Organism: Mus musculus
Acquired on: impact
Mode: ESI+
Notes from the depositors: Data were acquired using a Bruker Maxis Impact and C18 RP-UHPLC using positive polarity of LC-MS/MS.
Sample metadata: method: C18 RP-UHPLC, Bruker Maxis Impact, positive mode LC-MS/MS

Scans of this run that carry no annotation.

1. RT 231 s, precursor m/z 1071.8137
strong (>30%): 860.4636 233.1513 860.7972 860.1293 798.4406 861.1320 797.9399 708.0562 707.7213 203.0874 989.1915 989.5251
medium (5-30%): 304.1881 702.0535

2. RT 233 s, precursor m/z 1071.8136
strong (>30%): 233.1510 860.4620 860.7968 860.1281 798.4420 861.1321 203.0859 797.9407 708.0558 707.7223 304.1898 769.4294 173.0936
medium (5-30%): 702.0533

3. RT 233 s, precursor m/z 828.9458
strong (>30%): 358.1997
medium (5-30%): 227.1043 136.0762 311.1415 283.1458 521.2629 199.1095 359.2029 243.1349 261.1454 828.9484 181.0987 683.3801 522.2677

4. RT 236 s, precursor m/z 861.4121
strong (>30%): 350.1740 327.1367 299.1414
medium (5-30%): 185.0933 351.1773 136.0763 253.1204 426.2058 328.1396 157.0975 497.2755 421.2117 300.1444 660.3402

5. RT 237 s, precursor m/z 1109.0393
strong (>30%): 415.2371 1109.0386 950.9651 212.1042 951.4666
medium (5-30%): 211.1459 416.2405 951.9682 183.1502 422.2430 527.2485 845.4166 952.4686 316.1533

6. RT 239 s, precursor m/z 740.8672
strong (>30%): 263.1410
medium (5-30%): 226.1566 233.0974 217.1351 264.1443 185.0933 714.3870 245.1304 261.0925 610.8247 166.0871 611.3275 326.1736 389.2215

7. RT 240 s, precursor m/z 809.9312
strong (>30%): 436.2328 244.0951 736.8818 266.1268
medium (5-30%): 228.1356 737.3830 358.1380 623.3182 445.2340 790.3881 471.2229 86.0969 437.2357 395.6968

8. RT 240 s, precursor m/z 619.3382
strong (>30%): 219.1506 120.0812 247.1457 227.1042 217.1349 326.1732
medium (5-30%): 351.2052 245.1299 460.7505 220.1537 204.1356 169.0979 450.2740 461.2520

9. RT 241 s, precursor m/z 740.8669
strong (>30%): 263.1404
medium (5-30%): 226.1569 217.1352 233.0968 264.1432 185.0920 245.1294 714.3871 389.2212 610.8258 166.0867 261.0923 633.3439 326.1728

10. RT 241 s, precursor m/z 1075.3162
strong (>30%): 247.1669 146.1184 860.4639 860.1279 860.7949 798.4410 203.0859 797.9408 861.1295
medium (5-30%): 708.0539 199.1081 707.7228 369.1807 500.2411

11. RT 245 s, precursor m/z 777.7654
strong (>30%): 242.1517 405.2158 136.0762 131.1186 86.0970 249.1619
medium (5-30%): 277.1561 406.2173 518.3042 292.1315 367.2382 351.2054 120.0822 225.1248

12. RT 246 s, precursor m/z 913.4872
strong (>30%): 284.1261 843.4493 397.2122 625.3211 913.4866 844.4560 496.2779 219.1360
medium (5-30%): 690.3674 634.3254 229.1203 690.8681 277.1570 884.4482

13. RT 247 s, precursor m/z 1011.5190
strong (>30%): 231.0994 233.1512 344.1837
medium (5-30%): 304.1885 655.3707 173.0927 500.2378 984.5120 369.1800 199.1089 203.1044 542.2859 983.5474 429.2011

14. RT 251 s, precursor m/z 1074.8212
strong (>30%): 860.4624 233.1509 860.7961 860.1281 798.4410 797.9393 861.1314 203.0861 707.7222 304.1895 708.0556
medium (5-30%): 199.1080 173.0933 369.1791

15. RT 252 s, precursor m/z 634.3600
strong (>30%): 136.0762 249.1611
medium (5-30%): 334.1787 277.1567 137.0793 175.1206 86.0965 529.3490 250.1648 193.0989 221.0925
weak (<5%): 371.1942 258.1093

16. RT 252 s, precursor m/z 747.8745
strong (>30%): 277.1565
medium (5-30%): 226.1558 180.1028 217.1348 233.0964 278.1594 714.3870 185.0930 245.1303 261.0925 389.2212 70.0657 633.3416 618.3342

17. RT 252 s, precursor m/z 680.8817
strong (>30%): 229.1561
medium (5-30%): 217.0838 230.1596 189.0885 110.0719 251.1519 672.3242
weak (<5%): 316.1520 171.0773 559.2385 607.3209 365.1958 183.1509 494.2376

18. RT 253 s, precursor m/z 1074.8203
strong (>30%): 233.1511 860.4631 860.1283 860.7953 798.4371 369.1787 173.0929 247.1680 861.1289 797.9385 203.0877 698.3615 708.0543 304.1889

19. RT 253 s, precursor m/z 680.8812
strong (>30%): 229.1563
medium (5-30%): 217.0831 230.1593 189.0879 110.0715 251.1517 316.1527 672.3225 171.0777 70.0658 559.2382
weak (<5%): 183.1502 494.2379 445.1965

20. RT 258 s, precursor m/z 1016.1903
strong (>30%): 231.0992 247.1667 146.1182 344.1844
medium (5-30%): 199.1091 500.2372 655.3707 369.1806 203.1040 318.2038 599.3084 983.5450 171.1143 984.5114

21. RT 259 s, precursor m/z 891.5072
strong (>30%): 891.5057 292.1312 421.1750 136.0762 342.2414 181.0981 681.4235
medium (5-30%): 681.9236 730.3812 197.1299 169.1344 293.1348 422.1780 211.1455

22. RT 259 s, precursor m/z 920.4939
strong (>30%): 284.1262 857.4665 233.1501 397.2114 146.1182 625.3210 920.4910 858.4692 496.2814 362.1942
medium (5-30%): 633.8235 690.3625 884.4517 634.3259

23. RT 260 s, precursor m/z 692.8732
strong (>30%): 267.1510 295.1461 120.0813 676.3704 227.1041 326.1730
medium (5-30%): 394.2152 296.1494 268.1545 351.2050 217.1350 245.1301 677.3740 204.1355

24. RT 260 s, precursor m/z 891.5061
strong (>30%): 292.1310 891.5064 421.1750 136.0763 342.2419 181.0984 681.4225
medium (5-30%): 681.9249 169.1350 197.1301 275.1047 730.3822 422.1782 293.1344

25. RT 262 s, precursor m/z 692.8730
strong (>30%): 267.1507 120.0813 295.1465 676.3713 227.1035 326.1731
medium (5-30%): 394.2155 268.1540 296.1495 217.1346 351.2055 677.3738 245.1290 450.2748

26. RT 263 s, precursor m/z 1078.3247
strong (>30%): 247.1672 427.2571 146.1179 860.4622 860.7951 203.0861 797.9412 860.1269 798.4441
medium (5-30%): 708.0571 698.3580 861.1286 941.5421 707.7177

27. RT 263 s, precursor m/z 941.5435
strong (>30%): 941.5434 292.1313 421.1749 136.0763
medium (5-30%): 181.0984 441.3106 730.9576 825.9589 730.3820 826.4612 731.4591 882.5020 883.0025 617.2977

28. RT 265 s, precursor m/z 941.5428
strong (>30%): 941.5433 292.1313 421.1748 136.0762
medium (5-30%): 181.0984 441.3103 730.9574 730.3818 825.9588 826.4603 731.4591 883.0027 882.5019 231.1721

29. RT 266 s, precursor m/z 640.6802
strong (>30%): 136.0761
medium (5-30%): 181.0997 292.1326 147.0460 137.0816 275.1068 169.1353 231.1724 227.1004 258.1108 595.3194 264.1386 525.9327 595.8314

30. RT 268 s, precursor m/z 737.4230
strong (>30%): 342.2411 183.1503 211.1457 217.0833
medium (5-30%): 343.2441 615.3333 245.1873 615.8342 566.8070 189.0878 316.1523 672.3246 461.7387 251.1515

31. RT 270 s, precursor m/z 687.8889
strong (>30%): 243.1717
medium (5-30%): 397.1085 217.0827 244.1746 110.0723 180.1037 303.1718 189.0889 251.1523 365.1954 223.1595
weak (<5%): 494.2368 607.3226 183.1501

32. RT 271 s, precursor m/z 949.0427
strong (>30%): 949.0420 307.1309 279.1355 436.1741 441.3098 730.9564 197.1295
medium (5-30%): 731.4591 745.3811 136.0759 169.1341 615.8748 231.1714 632.2955

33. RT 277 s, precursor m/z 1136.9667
strong (>30%): 601.3380 602.3401
medium (5-30%): 455.2680 1032.6158 342.1839 260.1628 147.0767 603.3414 638.3565 887.9738 700.4028 245.1295 1033.6189 888.4792

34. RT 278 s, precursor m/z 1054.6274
strong (>30%): 1054.6279 647.3444 292.1316
medium (5-30%): 227.1771 421.1753 441.3102 518.3011 648.3471 136.0764 199.1818 534.2605 390.2413 956.5526 939.5447

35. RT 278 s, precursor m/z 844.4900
strong (>30%): 187.1452 342.2410 215.1401 211.1455 183.1503
medium (5-30%): 343.2455 844.4907 431.2170 828.4678 828.9680 245.1879 340.1637 552.3806 188.1480

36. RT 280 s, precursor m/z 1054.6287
strong (>30%): 1054.6288 647.3445 292.1315 227.1773 421.1744 441.3112 136.0764
medium (5-30%): 518.3011 199.1818 648.3496 390.2416 258.1099 534.2602 956.5529

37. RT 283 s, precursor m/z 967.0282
strong (>30%): 583.3273 475.2253 227.1043 638.3523 326.1735 455.2678 584.3304 235.1454
medium (5-30%): 342.1838 217.1344 296.1992 249.1277 263.1402 245.1300

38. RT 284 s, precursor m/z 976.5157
strong (>30%): 235.1454 136.0759 217.1352 263.1407 340.1643 245.1299 700.3623 453.2503 475.2270 710.0367
medium (5-30%): 709.7032 710.3748 756.9053 227.1057

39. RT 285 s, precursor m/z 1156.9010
strong (>30%): 340.1643 828.4683 896.8499 828.9689 300.1945 897.1852 896.5165 453.2486 1032.6172 968.5304 968.0281 638.3545 897.5195 829.4710

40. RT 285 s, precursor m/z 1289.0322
strong (>30%): 475.2255 583.3276 227.1042 326.1727
medium (5-30%): 1057.5453 476.2280 584.3308 1058.5472 1032.6152 455.2680 638.3554 887.9720 888.4734 199.1080

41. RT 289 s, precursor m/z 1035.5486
strong (>30%): 640.3705 392.1954 323.1737 491.2649 641.3731 410.2060
medium (5-30%): 120.0812 395.2328 526.2729 543.3157 922.4717 393.1975 296.1637 673.3384

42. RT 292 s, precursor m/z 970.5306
strong (>30%): 583.3261 227.1048 263.1421 489.2411 326.1729 164.0742 638.3550 455.2663 584.3278 235.1467
medium (5-30%): 245.1297 342.1837 217.1337 296.1972

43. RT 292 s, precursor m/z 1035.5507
strong (>30%): 640.3698 392.1957 323.1727 410.2049 641.3726
medium (5-30%): 491.2633 120.0819 395.2293 673.3375 526.2745 296.1624 295.1425 543.3130 393.1976

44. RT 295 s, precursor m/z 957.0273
strong (>30%): 583.3286 475.2260 227.1039 340.1641 326.1726 638.3533 455.2687 187.1456 226.1203 453.2480 584.3301 933.5463 249.1292 365.2213

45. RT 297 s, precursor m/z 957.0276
strong (>30%): 583.3284 187.1450 475.2251 227.1044 340.1648 120.0817 678.4014 326.1747 226.1198 372.2275 678.0689 678.7347 342.1847 638.3549

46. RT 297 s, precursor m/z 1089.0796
strong (>30%): 640.3701 392.1956 641.3739 323.1739
medium (5-30%): 491.2641 410.2057 187.1457 543.3163 526.2716 120.0806 395.2309 673.3445 509.2723 215.1393

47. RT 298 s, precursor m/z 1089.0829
strong (>30%): 640.3698 392.1955 641.3735 323.1731 410.2062
medium (5-30%): 491.2632 187.1448 526.2730 543.3165 395.2304 120.0811 215.1404 187.1092 509.2742

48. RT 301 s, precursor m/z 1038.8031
strong (>30%): 392.1958 323.1736 410.2064 491.2643 654.3884 640.3715 526.2712 120.0822
medium (5-30%): 395.2294 296.1628 922.4702 655.3883 295.1443 673.3385

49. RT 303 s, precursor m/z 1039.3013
strong (>30%): 392.1964 654.3860 323.1739 410.2035 491.2639 655.3734 120.0802 146.1178 526.2717
medium (5-30%): 635.8566 393.1958 395.2277 296.1612 640.3698

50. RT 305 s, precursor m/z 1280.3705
strong (>30%): 489.2410 583.3268 227.1042 326.1729 1071.5638 638.3557
medium (5-30%): 1032.6184 490.2430 584.3312 263.1427 1072.5658 340.1643 1033.6151 871.4733

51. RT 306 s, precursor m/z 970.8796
strong (>30%): 231.1718 339.2042 656.3108 211.1451 441.3097 183.1503 344.1298 219.0813 169.1339 136.0762 410.2425 670.3968 916.4640 803.3807

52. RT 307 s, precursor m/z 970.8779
strong (>30%): 231.1717 339.2051 656.3113 211.1455 441.3097 183.1503 219.0811 344.1295 410.2436 136.0763 169.1343 916.4648 670.3953 730.9574

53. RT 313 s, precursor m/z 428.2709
strong (>30%): 355.2661
medium (5-30%): 356.2686 213.1657 373.2753 411.2229 245.1561 147.1177 159.1168
weak (<5%): 357.2712 247.1693 254.2029 227.1449 337.2536

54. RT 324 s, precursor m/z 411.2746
strong (>30%): 411.2741
medium (5-30%): 409.2596
weak (<5%): 286.1458 147.1164 355.2647 337.2374 281.1686 149.0947

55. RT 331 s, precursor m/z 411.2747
strong (>30%): 411.2737 409.2582
weak (<5%): 351.1877 269.1391

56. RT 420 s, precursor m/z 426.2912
strong (>30%): 149.0963
medium (5-30%): 339.2219 371.2991 150.0997 357.2339 372.2963 107.0835 189.1303
weak (<5%): 133.1012 81.0686

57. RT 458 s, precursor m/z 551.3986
strong (>30%): 374.2597 337.2067 374.7612 197.1210
medium (5-30%): 206.1256 149.0125 319.1956 131.0028 243.1438 338.2098 375.2630 167.0230 355.2174 263.2387

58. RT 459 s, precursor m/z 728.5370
strong (>30%): 377.2681 374.2598 374.7616
medium (5-30%): 378.2717 375.2629 337.2070 197.1206 206.1252
weak (<5%): 243.1446

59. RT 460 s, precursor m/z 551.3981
strong (>30%): 337.2064 374.2600 374.7607 197.1202 206.1254
medium (5-30%): 319.1963 149.0131 375.2620 338.2096 263.2375 131.0031 243.1479 167.0222 337.2728

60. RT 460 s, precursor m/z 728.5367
strong (>30%): 377.2676
medium (5-30%): 374.2586 378.2703 374.7615
weak (<5%): 337.2058

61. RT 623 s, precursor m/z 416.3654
strong (>30%): 151.0762
medium (5-30%): 416.3644 150.0673 152.0810 191.1081
weak (<5%): 123.0791
